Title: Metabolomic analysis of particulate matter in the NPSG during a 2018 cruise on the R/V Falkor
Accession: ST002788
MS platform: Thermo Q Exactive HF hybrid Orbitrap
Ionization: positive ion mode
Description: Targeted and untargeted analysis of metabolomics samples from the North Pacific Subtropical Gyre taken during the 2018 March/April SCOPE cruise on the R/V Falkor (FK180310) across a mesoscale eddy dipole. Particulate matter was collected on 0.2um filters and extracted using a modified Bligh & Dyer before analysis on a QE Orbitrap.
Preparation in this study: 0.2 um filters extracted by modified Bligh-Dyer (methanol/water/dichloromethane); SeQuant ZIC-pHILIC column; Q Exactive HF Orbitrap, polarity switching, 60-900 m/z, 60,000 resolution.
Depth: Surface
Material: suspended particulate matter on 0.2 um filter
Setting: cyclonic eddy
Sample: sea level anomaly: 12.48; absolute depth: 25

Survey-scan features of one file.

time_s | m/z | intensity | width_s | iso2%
467 | 304.212 | 4.6e4 | 17 | -
467 | 113.071 | 4.4e4 | 4 | -
467 | 410.239 | 4.4e4 | 5 | -
468 | 146.081 | 3.1e5 | 28 | -
468 | 142.052 | 3.1e5 | 102 | -
468 | 183.029 | 2.5e5 | 70 | -
468 | 313.001 | 1.4e5 | 71 | -
468 | 199.042 | 1.4e5 | 52 | -
468 | 165.051 | 1.2e5 | 77 | -
468 | 136.076 | 1.1e5 | 40 | -
468 | 303.155 | 1.1e5 | 16 | -
468 | 269.011 | 9.8e4 | 60 | -
468 | 128.071 | 9.5e4 | 140 | -
468 | 158.015 | 8.7e4 | 64 | -
468 | 172.133 | 8.6e4 | 44 | -
468 | 118.035 | 6.1e4 | 43 | -
468 | 327.142 | 5.4e4 | 11 | -
468 | 184.097 | 5.4e4 | 31 | -
468 | 232.191 | 4.6e4 | 5 | -
468 | 244.944 | 1.0e5 | 38 | -
468 | 418.244 | 7.7e4 | 41 | -
468 | 165.055 | 7.0e4 | 18 | -
468 | 382.244 | 6.5e4 | 29 | -
468 | 111.040 | 5.2e4 | 6 | -
468 | 110.069 | 5.0e4 | 9 | -
468 | 286.165 | 4.8e4 | 22 | -
468 | 137.984 | 4.7e4 | 14 | -
469 | 83.015 | 1.5e5 | 108 | -
469 | 167.047 | 8.0e4 | 89 | -
470 | 134.081 | 1.8e5 | 48 | -
470 | 165.064 | 6.8e4 | 23 | -
470 | 227.018 | 5.5e4 | 38 | -
470 | 214.108 | 4.8e4 | 18 | -
470 | 273.170 | 4.7e4 | 12 | -
470 | 138.028 | 4.6e4 | 13 | -
470 | 159.117 | 4.3e4 | 12 | -
471 | 180.045 | 1.3e5 | 98 | -
471 | 140.004 | 1.1e5 | 71 | -
471 | 277.090 | 6.4e4 | 16 | -
471 | 112.040 | 5.0e4 | 32 | -
472 | 95.050 | 1.1e5 | 12 | -
473 | 182.094 | 1.3e5 | 17 | -
473 | 239.022 | 9.3e4 | 43 | -
473 | 272.186 | 5.3e4 | 22 | -
473 | 295.191 | 4.9e4 | 8 | -
474 | 176.092 | 1.0e5 | 20 | -
474 | 102.128 | 6.1e4 | 48 | -
474 | 184.105 | 5.3e4 | 28 | -
474 | 221.117 | 5.3e4 | 7 | -
474 | 376.197 | 5.2e4 | 15 | -
474 | 227.212 | 4.7e4 | 9 | -
475 | 165.071 | 2.8e5 | 107 | -
475 | 140.107 | 5.8e4 | 37 | -
475 | 201.039 | 5.4e4 | 6 | -
475 | 182.024 | 5.1e4 | 13 | -
475 | 404.264 | 4.2e4 | 7 | -
476 | 94.546 | 3.6e5 | 19 | -
476 | 133.099 | 1.2e5 | 16 | -
476 | 168.044 | 1.0e5 | 82 | -
476 | 180.999 | 8.2e4 | 19 | -
476 | 272.149 | 5.7e4 | 28 | -
476 | 285.030 | 5.1e4 | 11 | -
476 | 125.020 | 4.6e4 | 9 | -
476 | 218.103 | 4.5e4 | 28 | -
477 | 292.014 | 2.0e5 | 162 | -
477 | 95.049 | 9.7e4 | 18 | -
477 | 283.283 | 7.9e4 | 135 | -
478 | 229.155 | 1.1e5 | 15 | -
478 | 139.972 | 1.1e5 | 23 | -
479 | 223.977 | 2.6e5 | 80 | -
479 | 247.166 | 6.4e4 | 21 | -
479 | 168.052 | 6.2e4 | 12 | -
479 | 241.004 | 6.0e4 | 29 | -
479 | 228.160 | 5.4e4 | 19 | -
479 | 111.092 | 3.2e5 | 4 | -
479 | 129.102 | 2.9e5 | 101 | -
479 | 148.097 | 2.5e5 | 4 | -
479 | 152.057 | 2.0e5 | 4 | -
479 | 98.072 | 1.7e5 | 36 | -
479 | 103.087 | 1.2e5 | 9 | -
479 | 140.082 | 1.1e5 | 59 | -
479 | 237.148 | 1.1e5 | 71 | -
479 | 139.123 | 9.9e4 | 208 | -
479 | 122.072 | 9.3e4 | 37 | -
479 | 224.128 | 7.4e4 | 75 | -
479 | 251.985 | 7.1e4 | 50 | -
479 | 225.123 | 6.5e4 | 5 | -
479 | 113.071 | 6.5e4 | 16 | -
479 | 117.103 | 5.7e4 | 6 | -
479 | 149.060 | 4.9e4 | 10 | -
479 | 346.186 | 4.7e4 | 8 | -
480 | 101.108 | 6.0e4 | 19 | -
481 | 214.975 | 5.5e4 | 16 | -
482 | 148.043 | 1.9e5 | 16 | -
484 | 151.042 | 1.9e5 | 17 | -
484 | 157.170 | 1.3e5 | 28 | -
484 | 240.023 | 1.2e5 | 40 | -
484 | 244.913 | 8.2e4 | 33 | -
485 | 198.997 | 2.3e5 | 35 | -
485 | 242.021 | 6.8e4 | 41 | -
485 | 318.155 | 5.0e4 | 7 | -
486 | 118.123 | 6.1e4 | 65 | -
486 | 394.244 | 4.9e4 | 17 | -
486 | 183.113 | 4.5e4 | 12 | -
487 | 233.124 | 1.5e5 | 14 | -
487 | 217.069 | 1.1e5 | 10 | -
487 | 218.960 | 5.5e4 | 11 | -
488 | 299.109 | 7.5e4 | 10 | -
488 | 335.189 | 4.7e4 | 7 | -
489 | 239.957 | 2.0e5 | 45 | -
489 | 200.994 | 1.5e5 | 35 | -
489 | 196.933 | 1.0e5 | 23 | -
489 | 108.081 | 7.0e4 | 39 | -
489 | 183.037 | 6.7e4 | 23 | -
489 | 88.040 | 6.4e4 | 51 | -
489 | 182.045 | 6.0e4 | 69 | -
489 | 200.043 | 6.0e4 | 15 | -
489 | 103.051 | 5.8e4 | 31 | -
489 | 151.035 | 5.6e4 | 24 | -
489 | 201.039 | 5.1e4 | 6 | -
489 | 115.123 | 5.0e4 | 13 | -
489 | 188.092 | 4.3e4 | 7 | -
489 | 138.028 | 4.3e4 | 8 | -
489 | 134.643 | 1.1e5 | 14 | -
489 | 135.454 | 1.0e5 | 15 | -
489 | 212.113 | 8.5e4 | 14 | -
489 | 154.123 | 6.5e4 | 34 | -
489 | 93.041 | 6.0e4 | 44 | -
489 | 218.103 | 4.6e4 | 9 | -
490 | 257.990 | 1.0e5 | 29 | -
490 | 73.029 | 1.0e5 | 17 | -
491 | 237.959 | 1.7e5 | 36 | -
491 | 178.123 | 9.2e4 | 102 | -
491 | 333.880 | 7.7e4 | 40 | -
491 | 242.915 | 6.9e4 | 29 | -
491 | 135.163 | 5.4e4 | 12 | -
492 | 182.081 | 2.8e5 | 48 | -
492 | 198.931 | 1.3e5 | 36 | -
492 | 241.954 | 6.9e4 | 52 | -
492 | 335.877 | 6.7e4 | 22 | -
492 | 251.934 | 4.8e4 | 8 | -
493 | 94.546 | 3.9e5 | 22 | -
493 | 158.118 | 1.1e5 | 36 | -
493 | 120.024 | 8.3e4 | 17 | -
493 | 227.324 | 5.9e4 | 14 | -
493 | 318.155 | 5.6e4 | 11 | -
493 | 216.941 | 5.2e4 | 38 | -
493 | 149.060 | 4.8e4 | 9 | -
493 | 84.056 | 4.8e4 | 33 | -
494 | 271.129 | 3.7e5 | 14 | -
494 | 181.070 | 3.2e5 | 18 | -
494 | 82.946 | 8.6e4 | 46 | -
494 | 149.117 | 7.7e4 | 211 | -
494 | 192.102 | 6.1e4 | 12 | -
494 | 136.022 | 5.6e4 | 14 | -
494 | 196.097 | 5.4e4 | 35 | -
495 | 222.116 | 9.0e4 | 18 | -
495 | 62.019 | 8.8e4 | 14 | -
495 | 114.055 | 7.8e4 | 34 | -
495 | 296.606 | 6.5e4 | 13 | -
495 | 147.048 | 6.5e4 | 18 | -
495 | 225.123 | 4.8e4 | 36 | -
495 | 332.170 | 4.6e4 | 10 | -
495 | 113.097 | 4.5e4 | 9 | -
496 | 147.121 | 2.6e5 | 19 | -
496 | 223.064 | 2.5e5 | 17 | -
496 | 134.931 | 6.8e4 | 14 | -
496 | 61.012 | 6.3e4 | 16 | -
496 | 180.073 | 5.9e4 | 6 | -
496 | 101.978 | 5.6e4 | 58 | -
496 | 200.044 | 5.3e4 | 59 | -
496 | 240.123 | 4.3e4 | 9 | -
497 | 160.133 | 2.9e5 | 17 | -
497 | 182.060 | 1.2e5 | 13 | -
497 | 259.987 | 8.9e4 | 41 | -
497 | 214.943 | 5.9e4 | 23 | -
497 | 186.160 | 4.7e4 | 4 | -
498 | 191.074 | 2.5e5 | 22 | -
498 | 216.963 | 7.6e4 | 23 | -
498 | 214.144 | 5.4e4 | 10 | -
498 | 232.118 | 4.6e4 | 5 | -
498 | 184.097 | 4.5e4 | 10 | -
498 | 94.546 | 3.8e5 | 12 | -
498 | 753.023 | 8.6e4 | 48 | -
498 | 242.223 | 8.2e4 | 25 | -
498 | 274.274 | 6.1e4 | 41 | -
499 | 218.960 | 6.7e4 | 18 | -
499 | 115.123 | 5.8e4 | 7 | -
499 | 236.926 | 4.8e4 | 7 | -
500 | 228.160 | 4.8e4 | 17 | -
501 | 143.155 | 6.5e4 | 24 | -
501 | 245.139 | 4.5e4 | 14 | -
502 | 303.155 | 8.3e4 | 10 | -
502 | 198.149 | 4.7e4 | 5 | -
503 | 761.011 | 1.4e5 | 38 | -
503 | 251.128 | 5.8e4 | 6 | -
503 | 374.218 | 4.4e4 | 5 | -
504 | 100.040 | 8.9e4 | 18 | -
504 | 172.116 | 5.8e4 | 15 | -
504 | 177.091 | 5.2e4 | 13 | -
